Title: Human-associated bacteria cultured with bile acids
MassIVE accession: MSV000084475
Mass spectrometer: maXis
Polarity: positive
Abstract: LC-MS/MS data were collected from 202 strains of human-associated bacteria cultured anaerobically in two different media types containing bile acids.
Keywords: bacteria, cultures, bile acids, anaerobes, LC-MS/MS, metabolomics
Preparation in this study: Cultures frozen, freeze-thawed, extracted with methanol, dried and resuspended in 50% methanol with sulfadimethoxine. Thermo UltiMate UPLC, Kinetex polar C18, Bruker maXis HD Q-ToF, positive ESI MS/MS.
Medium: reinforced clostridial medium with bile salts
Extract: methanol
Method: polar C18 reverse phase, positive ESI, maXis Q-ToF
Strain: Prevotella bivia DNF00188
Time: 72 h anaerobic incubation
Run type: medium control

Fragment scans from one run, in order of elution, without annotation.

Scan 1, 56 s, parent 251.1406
251.1400 14
234.1142 3
223.1436 4
195.1004 100
194.1162 6
178.1208 16
167.1040 20
166.0472 4
125.0547 13
111.0566 3
110.0535 58
98.0409 8
95.0423 5
93.0249 3
86.0767 5
84.0611 4
83.0404 5
82.0325 5

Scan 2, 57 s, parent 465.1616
246.0697 8
245.0668 50
233.0839 11
227.0538 12
217.0704 18
203.0722 17
189.0756 14
187.0934 8
175.0767 49
171.0623 13
148.0446 9
134.0287 45
128.0738 9
127.0699 100
104.0343 14
102.0367 13
84.0245 15
82.0451 9

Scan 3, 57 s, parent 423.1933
405.1768 8
388.1762 10
387.1700 34
369.1602 17
340.1501 15
339.1481 100
261.1356 19
231.1341 10
230.1278 91
226.0597 20
212.1170 28
196.1208 16
194.1050 15
168.0883 9
164.0928 47
148.0432 9
86.0770 23
84.0611 9

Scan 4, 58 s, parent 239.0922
228.1726 3
193.0857 4
182.0717 4
169.1193 4
166.0454 3
165.0406 35
147.0298 17
137.0622 7
136.0595 100
123.0272 40
120.0352 6
119.0318 28
112.0708 4
110.0532 5
95.0312 2
91.0344 11
84.9402 8
84.0612 5

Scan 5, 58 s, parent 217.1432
202.0881 7
155.0629 13
151.0360 11
129.0867 14
120.0639 15
117.0557 9
116.0536 86
113.0162 10
111.0349 7
110.0541 75
100.0058 9
95.0434 12
93.0249 9
86.0764 19
84.0608 100
84.0239 27
81.0259 7
81.0133 7

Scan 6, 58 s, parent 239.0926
228.1713 4
182.0676 9
165.0402 24
147.0290 13
137.0625 11
136.0601 100
129.0862 7
124.0946 4
124.0310 4
123.0271 31
119.0321 24
112.0695 4
110.0539 5
95.0308 6
91.0358 11
86.0761 5
84.9405 4
84.0601 11

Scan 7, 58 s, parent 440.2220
440.2212 100
423.1926 5
312.1592 11
272.1606 5
256.1407 5
255.1344 45
237.1223 6
213.1125 8
212.1272 8
175.1044 10
158.0760 16
155.0685 5
140.0650 9
127.0702 9
115.0693 12
113.0529 8
112.0688 11
110.0544 11

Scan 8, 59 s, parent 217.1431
171.0645 6
151.0354 9
136.0582 6
130.0842 7
129.0859 20
120.0632 13
118.0657 7
117.0543 11
116.0537 100
111.0728 6
110.0527 39
93.0262 8
86.0765 11
85.0650 6
84.0606 85
84.0259 15
83.0399 6
82.0448 8

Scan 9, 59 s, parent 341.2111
341.2107 22
245.1617 24
244.1559 100
244.1213 19
227.0998 14
166.0452 17
147.0982 46
141.0860 13
136.0473 17
130.0709 22
129.0856 65
127.0682 16
112.0319 12
110.0541 72
86.0764 17
86.0402 15
84.0609 56
84.0255 23

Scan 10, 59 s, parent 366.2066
329.1650 10
281.1405 26
251.1405 25
235.1082 28
234.1140 21
230.1291 41
223.1450 18
212.1171 14
196.1236 8
194.1061 10
178.1213 14
166.0472 51
164.0939 26
156.0625 11
138.0497 10
136.0604 10
110.0537 100
86.0759 23

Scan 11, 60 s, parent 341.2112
341.2113 25
322.1671 13
244.1548 94
227.1016 18
226.1440 21
226.1091 15
225.1105 14
209.0862 15
157.1210 24
147.0978 44
136.0564 31
130.0721 17
129.0863 61
112.0622 14
110.0534 100
86.0768 35
84.0616 75
84.0237 23

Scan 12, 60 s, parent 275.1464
258.1446 6
188.0983 6
187.0951 71
175.1035 5
173.1160 10
157.0918 9
147.0284 8
137.0626 6
136.0597 100
129.0855 39
119.0322 20
112.0689 5
110.0536 7
102.0364 6
91.0350 25
86.0771 12
84.0604 14
84.0243 8

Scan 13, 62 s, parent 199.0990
181.0864 8
178.1208 5
167.0503 2
166.0481 9
156.0629 5
153.0872 25
138.0489 6
125.0529 2
122.0537 2
120.0637 2
111.0583 5
110.0536 100
98.0439 3
97.0566 5
95.0424 4
93.0259 8
86.0766 16
83.0403 7

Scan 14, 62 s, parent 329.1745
254.1387 7
197.1167 8
187.0551 7
175.1011 15
169.1197 12
159.0601 6
158.0785 7
155.0669 69
129.0862 23
128.0725 7
127.0705 100
116.0536 7
113.0528 27
112.0699 9
110.0523 23
86.0763 13
84.0607 27
84.0246 14

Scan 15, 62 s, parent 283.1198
244.1279 10
192.0933 10
182.0679 20
165.0402 52
153.0255 14
147.0279 17
136.0582 77
130.0699 9
129.0866 33
123.0269 18
121.0678 18
120.0635 100
110.0533 55
103.0366 12
86.0764 18
84.0610 39
84.0230 14
82.0457 11

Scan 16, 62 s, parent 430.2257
332.1433 17
300.1111 20
283.0842 47
241.0719 31
230.1013 22
203.0902 97
200.1283 18
197.0940 15
185.0775 19
183.0992 32
171.0621 14
157.0791 13
143.0626 13
141.0855 18
129.0854 41
110.0545 26
86.0762 100
84.0608 41

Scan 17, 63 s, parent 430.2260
332.1360 29
283.0838 34
241.0716 20
230.1040 26
211.0933 13
203.0900 100
184.0936 15
183.1011 12
167.0672 13
157.0851 15
155.0675 18
141.0858 11
133.0480 13
129.0860 31
110.0531 17
87.0361 11
86.0762 54
86.0422 14

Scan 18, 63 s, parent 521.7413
443.2274 37
386.2012 64
341.2153 100
275.1300 46
244.1529 60
242.1028 48
217.1094 33
216.1230 29
201.1144 31
171.1002 31
171.0632 45
145.0818 51
145.0361 35
143.1027 96
127.0218 33
86.0764 62
86.0402 31
85.0095 42

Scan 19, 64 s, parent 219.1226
188.0790 3
175.1053 6
174.0859 3
146.0123 2
145.0229 2
132.0843 16
130.0476 5
128.0898 10
120.0654 5
113.0887 3
112.0247 2
110.0535 8
107.0538 3
95.0462 2
86.0769 100
84.0612 27
83.0387 4
77.0177 3

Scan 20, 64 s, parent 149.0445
131.0321 3
120.0647 3
108.0359 5
107.0295 4
105.0258 9
104.0380 12
103.0360 100
102.0162 3
98.9862 2
95.0308 17
93.0514 10
91.0341 15
91.0190 3
81.0145 3
79.0341 26
78.0256 3
77.0185 22
75.0023 3

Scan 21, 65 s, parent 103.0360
103.0357 32
95.0311 29
88.9843 3
81.0135 6
78.0200 14
77.0178 100
76.0100 4
75.0051 3

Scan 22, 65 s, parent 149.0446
142.9695 2
121.0525 2
105.0529 3
105.0266 15
104.0407 10
103.0363 100
102.9961 2
102.0339 4
95.0294 13
93.0517 8
92.9902 2
91.0345 24
84.0232 4
81.0137 4
80.0033 2
79.0336 37
78.0230 7
77.0179 37

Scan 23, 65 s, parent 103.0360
103.0362 32
96.0340 2
95.0302 14
78.0221 7
77.0182 100
76.0104 3
75.0022 5

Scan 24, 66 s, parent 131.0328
129.0280 5
112.0933 2
105.0247 13
104.0377 9
103.0357 100
102.0284 7
95.0313 9
84.9390 3
82.0468 2
78.0212 5
77.0182 41

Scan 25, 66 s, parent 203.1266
190.0406 4
167.0771 5
156.0204 5
151.9850 4
147.0050 4
138.0472 5
136.0612 4
132.0843 27
130.0498 4
129.0856 11
120.0634 24
113.0173 4
110.0523 11
103.0366 4
91.0349 7
86.0770 100
85.0629 5
84.0616 14

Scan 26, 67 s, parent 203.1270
179.1049 3
153.0566 5
152.0717 3
147.0739 3
141.0826 3
136.0642 4
135.9300 3
132.0837 11
129.0882 3
121.0579 4
120.0646 9
110.0530 12
91.0336 4
87.0803 6
86.0769 100
85.0565 3
84.0613 19
80.0244 3

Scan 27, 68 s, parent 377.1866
343.1817 10
341.1645 25
295.1578 45
293.1419 31
242.0918 17
234.1211 10
231.0883 14
217.1121 16
216.1115 100
215.1286 17
198.1028 23
151.0809 11
150.0759 52
129.0865 11
120.0632 37
116.0530 17
102.0358 20
84.0606 10

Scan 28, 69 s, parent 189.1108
143.1032 11
143.0432 3
139.0365 3
136.9429 7
134.0115 4
133.0910 3
132.0872 8
129.0835 4
121.0669 7
110.0554 7
100.9132 4
95.0395 3
88.9348 3
87.0812 3
86.0767 100
85.0633 6
84.0607 15
75.0338 7

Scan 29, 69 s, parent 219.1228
175.0766 2
173.1140 12
172.0874 3
158.0459 9
139.9881 3
132.0860 20
132.0273 10
130.0497 7
128.0913 5
120.0667 3
112.0684 2
110.0524 7
93.0544 2
91.0359 2
87.0799 5
86.0769 100
84.0609 7
84.0240 2

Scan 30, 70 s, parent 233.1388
187.1298 14
181.0986 8
158.0811 12
151.0028 9
142.1077 18
124.0721 11
120.0642 13
119.0470 7
113.0913 8
111.0393 8
110.0524 22
102.0387 14
87.0820 8
87.0352 8
86.0768 100
84.0608 29
84.0233 11
75.0445 8

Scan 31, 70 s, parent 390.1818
327.1632 11
259.0816 55
243.1284 26
241.0719 35
215.1298 75
209.0777 13
197.1149 13
195.0651 20
166.0727 12
148.0435 50
143.0670 10
130.0349 14
120.0620 11
110.0542 14
102.0365 31
86.0770 100
86.0390 12
84.0240 56

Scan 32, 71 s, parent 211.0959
211.0952 87
190.0121 8
181.0899 7
139.0739 6
137.0918 7
135.0797 7
129.0840 6
120.0627 25
119.0445 6
114.0372 100
110.0526 20
103.0381 7
99.0485 7
98.0419 52
86.0400 47
84.9403 10
84.0598 27
84.0234 16

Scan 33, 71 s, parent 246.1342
212.0817 16
201.1094 8
187.0947 19
181.0839 10
167.0753 10
166.0720 63
141.0866 100
129.0847 8
124.0211 16
114.0889 7
113.0893 38
110.0062 56
98.0040 22
87.0366 18
86.0765 28
85.0189 8
84.0612 20
84.0247 9

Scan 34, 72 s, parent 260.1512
175.0914 3
171.0977 4
157.1162 5
143.1026 46
132.0872 6
131.0618 4
130.0701 4
129.0853 8
127.0717 5
120.0626 6
112.0705 4
110.0536 8
90.0374 6
86.0767 100
85.0673 5
84.0603 15
84.0254 12
75.0352 7

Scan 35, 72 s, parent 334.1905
255.1335 6
221.1010 11
215.1280 21
188.1353 13
187.1316 100
185.0792 8
157.1189 8
143.1029 13
142.1069 12
129.0862 11
120.0637 21
110.0544 12
102.0379 7
101.0525 22
86.0766 85
84.9401 8
84.0620 11
84.0238 9

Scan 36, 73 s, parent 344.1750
229.1067 15
228.0969 7
227.0910 48
202.1116 7
201.1118 66
187.0944 5
183.1020 6
181.0861 11
156.0874 5
129.0873 8
117.0553 10
116.0537 100
110.0527 20
102.0372 34
86.0770 14
84.0615 12
84.0246 31
83.0412 5

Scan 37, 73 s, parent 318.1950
219.1207 8
215.1259 4
205.0671 4
201.1080 5
185.1519 11
173.1151 63
143.1023 11
132.0893 4
130.0339 6
129.0846 6
128.0917 5
116.0525 8
112.0685 4
102.0355 5
87.0802 13
86.0767 100
84.0608 4
84.0244 8

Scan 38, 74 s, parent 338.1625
287.1459 15
286.1436 100
269.1151 15
258.1470 55
241.1182 48
241.0723 28
199.0974 16
169.0826 25
148.0453 42
136.0614 14
130.0335 52
129.0866 23
120.0651 17
112.0700 27
102.0359 61
86.0765 30
84.0602 22
84.0246 84

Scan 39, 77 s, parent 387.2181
215.1258 26
201.1117 7
197.1139 10
188.0982 10
187.0944 100
173.1145 34
173.0790 10
171.0980 8
148.0488 11
130.0334 6
129.0862 23
110.0534 11
102.0357 11
101.0528 6
86.0776 46
84.0603 7
84.0258 11
83.0404 6

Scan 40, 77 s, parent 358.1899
227.1003 19
208.0856 16
189.1089 69
189.0747 97
183.1375 69
181.0846 26
148.0463 17
147.0633 27
143.1020 49
132.0856 67
129.0841 33
120.0669 19
120.0491 20
110.0540 28
86.0769 100
86.0414 34
84.0633 38
84.0243 20

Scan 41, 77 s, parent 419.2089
338.1621 28
260.1860 27
249.1040 23
241.1478 29
231.0897 27
227.0910 28
221.1182 42
215.0912 100
205.1074 35
197.0873 22
187.0949 59
155.0676 35
141.0508 31
129.0862 48
102.0379 25
86.0778 36
84.0619 29
84.0241 34

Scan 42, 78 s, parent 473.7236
471.2112 20
388.6716 37
337.1556 21
328.6507 23
262.0901 26
186.1113 26
183.1348 24
159.0632 21
157.1196 64
143.1026 67
136.0485 33
129.0864 100
127.0739 22
115.0696 27
102.0361 29
86.0776 75
86.0416 45
84.0612 26

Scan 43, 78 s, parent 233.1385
187.1302 10
169.1214 8
166.0571 7
146.0106 5
141.1245 7
132.0867 25
129.0847 5
126.1101 5
120.0628 9
110.0546 11
101.0527 5
95.0422 6
86.0774 100
85.0664 5
85.0088 10
84.0601 14
84.0252 24
75.0416 15

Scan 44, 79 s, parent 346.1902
229.1085 14
228.0994 5
227.0916 32
202.1142 5
201.1120 28
188.0973 5
185.1521 14
183.1025 6
181.0836 9
156.0846 4
129.0843 13
117.0598 8
116.0537 100
110.0545 8
102.0370 34
86.0768 34
84.0609 9
84.0247 29

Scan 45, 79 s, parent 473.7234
388.6723 14
299.1668 17
245.0652 23
244.0832 12
186.1110 21
183.1342 17
177.0744 27
157.1185 13
147.0602 16
143.1034 100
143.0684 13
136.0452 16
129.0881 41
102.0359 17
97.0099 15
86.0780 45
86.0407 29
84.0622 24

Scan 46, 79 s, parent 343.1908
244.1184 21
229.1074 19
227.0924 52
209.0791 11
201.1108 56
187.0959 76
183.0980 11
181.0817 18
155.0681 38
128.0717 10
127.0700 51
116.0537 100
112.0692 15
110.0538 15
102.0357 37
86.0771 35
84.0628 21
84.0245 13

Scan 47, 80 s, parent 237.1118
235.1052 4
229.1195 3
192.0345 3
177.1008 3
175.1036 8
157.0151 3
143.9816 3
129.0863 11
128.0895 2
128.0608 3
121.0683 6
120.0630 100
118.0316 3
110.0548 4
102.0399 4
86.0783 7
84.0620 16
82.0468 3

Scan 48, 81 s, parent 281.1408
182.0656 33
167.0718 15
166.0469 14
165.0393 36
147.0285 15
146.0428 12
137.0623 18
136.0585 100
123.0604 13
123.0270 37
120.0640 19
119.0349 14
110.0543 46
107.0312 27
91.0347 28
86.0768 37
84.0604 42
84.0232 25

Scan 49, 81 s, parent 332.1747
231.1173 7
215.1296 15
201.0747 60
197.1137 7
187.1264 8
183.1416 7
170.1049 8
146.0494 7
122.0438 14
116.0542 11
110.0529 11
102.0359 11
101.0539 8
90.0359 11
87.0786 10
86.0768 100
84.0608 30
84.0241 20

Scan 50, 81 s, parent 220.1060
202.0946 6
197.0851 6
175.1084 4
158.0440 7
157.0624 7
156.0610 25
132.0264 13
130.0507 28
124.0577 9
120.0643 100
110.0530 27
107.0325 7
103.0331 15
98.0034 12
95.0284 11
91.0339 10
86.0768 13
84.0231 10

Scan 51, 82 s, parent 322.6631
304.1537 15
238.1129 13
185.0927 13
175.1042 51
173.1156 46
172.0634 11
171.1003 12
171.0635 19
159.0654 19
158.0787 42
143.1031 100
143.0646 26
141.0535 13
110.0525 29
86.0777 90
86.0403 56
84.0609 24
84.0269 15

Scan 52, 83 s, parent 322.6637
304.1496 10
269.1169 11
238.1124 14
187.0621 16
175.1040 44
173.1142 13
159.0599 10
158.0802 14
143.1027 100
143.0658 20
129.0875 17
120.0641 13
115.0686 16
112.0709 12
110.0527 19
86.0767 89
86.0402 82
84.0603 28

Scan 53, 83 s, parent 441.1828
423.1744 20
407.1799 21
406.1688 22
405.1600 57
359.1538 45
357.1391 25
354.1691 29
281.1093 22
280.1097 100
244.1196 56
242.1768 20
216.1083 22
214.0756 22
147.0602 29
136.0586 29
114.0410 20
84.0621 37
84.0262 19

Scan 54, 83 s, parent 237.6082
201.9118 4
195.1065 5
175.1048 10
173.1133 12
165.0502 3
148.9852 5
132.0661 5
130.0697 4
129.0863 11
121.0656 7
120.0636 100
115.0675 5
110.0535 9
103.0342 3
102.0371 6
86.0762 5
84.0611 13
84.0257 6

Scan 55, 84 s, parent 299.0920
231.1121 28
201.1131 76
197.0925 29
183.1343 25
174.1203 23
173.1166 34
172.0812 30
166.0876 25
155.1027 36
144.0847 24
129.0867 29
126.0761 38
115.0690 25
110.0782 33
110.0528 33
86.0774 100
84.0606 40
84.0244 52

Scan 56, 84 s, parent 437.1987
366.1764 11
357.1387 9
354.1738 10
280.1057 21
277.0930 8
274.1780 9
244.1198 8
207.1018 23
203.0899 90
173.1123 8
171.0633 11
156.0602 7
136.0600 100
129.0877 22
116.0523 8
110.0520 17
102.0361 14
84.0605 14

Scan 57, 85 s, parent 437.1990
405.1595 5
384.1855 5
361.1784 7
357.1365 6
354.1787 11
280.1118 14
207.0997 23
205.1068 6
204.0941 16
203.0902 100
182.0724 5
173.1129 6
169.0467 5
143.1018 5
136.0591 75
120.0627 6
110.0532 8
84.0243 8

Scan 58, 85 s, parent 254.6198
251.1374 8
227.1049 16
210.0995 10
209.1205 9
209.0811 11
195.0964 33
175.1072 8
143.1029 11
136.0597 10
129.0857 25
113.0537 8
112.0690 10
111.0578 19
110.0536 100
86.0771 36
85.0283 11
84.0612 32
84.0240 22

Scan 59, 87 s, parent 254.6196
245.1314 4
227.1034 20
210.1111 5
209.0867 5
195.1012 8
166.0451 10
156.0615 9
143.1024 10
141.0484 5
129.0851 13
120.0610 4
112.0695 5
111.0554 9
110.0534 100
93.0265 9
86.0774 21
84.0606 14
84.0243 52

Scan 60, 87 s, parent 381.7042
380.1802 10
343.2243 9
297.1385 12
261.1335 10
258.1105 9
243.1275 10
240.1268 15
239.1414 9
215.1248 38
181.0853 21
156.0643 16
147.0325 13
136.0605 100
129.0851 59
120.0638 13
119.0323 14
110.0536 11
84.0614 13

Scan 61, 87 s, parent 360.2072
344.1665 8
247.1022 13
244.1246 7
229.1089 8
213.1470 11
189.0752 19
185.1517 26
183.1371 15
175.1057 15
148.0455 11
137.0650 7
129.0853 27
127.0725 9
115.0653 8
86.0772 100
86.0398 18
84.0614 17
84.0240 7

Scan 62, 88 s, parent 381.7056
367.1992 8
297.1380 9
240.1240 13
239.1391 10
239.1007 10
215.1262 23
197.1145 6
181.0816 9
156.0636 10
147.0289 11
137.0648 9
136.0600 100
130.0897 9
129.0849 48
119.0300 10
110.0540 13
86.0774 7
84.0604 14

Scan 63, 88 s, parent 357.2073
258.1363 10
244.1199 22
240.1204 26
222.1118 9
199.1679 9
189.0721 21
185.1523 20
183.1348 20
148.0459 16
147.0619 26
130.0337 19
129.0868 65
112.0686 10
110.0526 14
86.0770 100
86.0408 18
84.0612 28
84.0243 10

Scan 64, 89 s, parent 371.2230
371.2223 39
268.1388 14
239.1080 23
197.1165 61
197.0744 15
155.0681 32
147.0983 46
130.0710 87
129.0858 76
129.0473 18
127.0693 45
120.0644 21
115.0686 18
110.0537 49
86.0763 100
86.0404 30
84.0609 69
84.0236 45

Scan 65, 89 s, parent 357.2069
357.2021 11
261.1349 8
244.1166 35
227.0972 12
222.1102 9
187.0939 10
185.1518 18
183.1377 14
179.0746 8
147.0599 21
136.0630 14
130.0320 15
129.0849 65
127.0716 10
86.0765 100
86.0403 18
84.0608 51
84.0233 15

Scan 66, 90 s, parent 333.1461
202.0791 21
201.0730 69
180.9787 19
175.1048 21
175.0600 35
170.0463 72
159.0778 100
157.0823 26
147.0625 28
132.0849 33
132.0656 35
130.0348 24
129.0839 76
127.0697 30
115.0311 25
110.0528 47
86.0771 85
84.0248 29

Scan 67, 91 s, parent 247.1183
201.1133 15
196.0192 8
184.0954 8
171.0633 9
170.0451 6
158.0480 10
155.1015 14
142.0485 7
132.0869 41
125.0546 14
116.0533 18
110.0545 9
104.0388 11
91.0372 7
87.0338 13
86.0767 100
84.0607 15
84.0245 6

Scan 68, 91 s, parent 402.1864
373.1632 31
320.1880 67
308.1355 32
269.1361 39
251.1267 28
221.1191 60
215.1261 30
201.1119 32
185.0782 50
175.1082 28
173.1142 31
171.0631 27
169.1212 30
155.0669 81
148.0466 37
129.0863 100
110.0539 28
84.0600 45

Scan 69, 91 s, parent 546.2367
459.1908 12
391.0939 12
340.1399 21
332.1407 100
319.1639 12
314.1255 13
235.0802 48
229.0775 12
187.0968 61
185.0804 42
169.1219 12
159.0593 16
157.0825 45
155.0694 14
148.0446 14
136.0591 15
129.0856 19
86.0759 15

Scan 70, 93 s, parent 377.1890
377.1872 9
359.1743 29
342.1698 18
341.1630 87
323.1597 10
306.0942 10
294.1466 17
293.1396 71
227.0977 11
216.1115 100
215.1287 19
211.0911 9
199.1016 19
150.0773 11
136.0585 18
116.0525 8
86.0776 17
84.0240 12

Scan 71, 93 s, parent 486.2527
409.1863 12
301.1433 13
245.1050 100
225.1104 12
214.1087 17
211.0519 12
187.0960 42
187.0551 12
186.0699 13
185.0813 13
171.0627 17
157.0838 19
131.1022 51
115.0724 15
110.0541 14
86.0780 52
86.0403 14
84.0251 18

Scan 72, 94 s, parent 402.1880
374.1764 25
373.1635 48
356.1386 23
332.1356 35
327.1636 29
320.1915 19
258.1315 25
235.0807 49
215.1288 21
185.0770 21
173.1165 25
173.0783 35
157.0824 29
148.0436 80
130.0340 33
129.0853 39
84.0614 100
84.0262 43

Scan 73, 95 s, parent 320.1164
303.0889 8
297.1470 8
291.0587 7
267.1147 8
183.1334 8
170.0480 28
160.0811 8
159.0783 100
145.0674 8
144.0662 26
143.0624 8
132.0627 17
130.0473 11
116.0536 16
110.0540 29
86.0765 35
84.0592 16
84.0260 22

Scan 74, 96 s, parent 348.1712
339.1360 63
322.1042 23
321.1192 37
303.1125 29
291.1143 37
252.1002 81
244.1202 35
227.0933 48
175.1057 23
173.1137 34
145.0450 24
130.0340 34
129.0843 42
120.0670 33
110.0534 100
102.0368 31
86.0766 71
84.0251 23
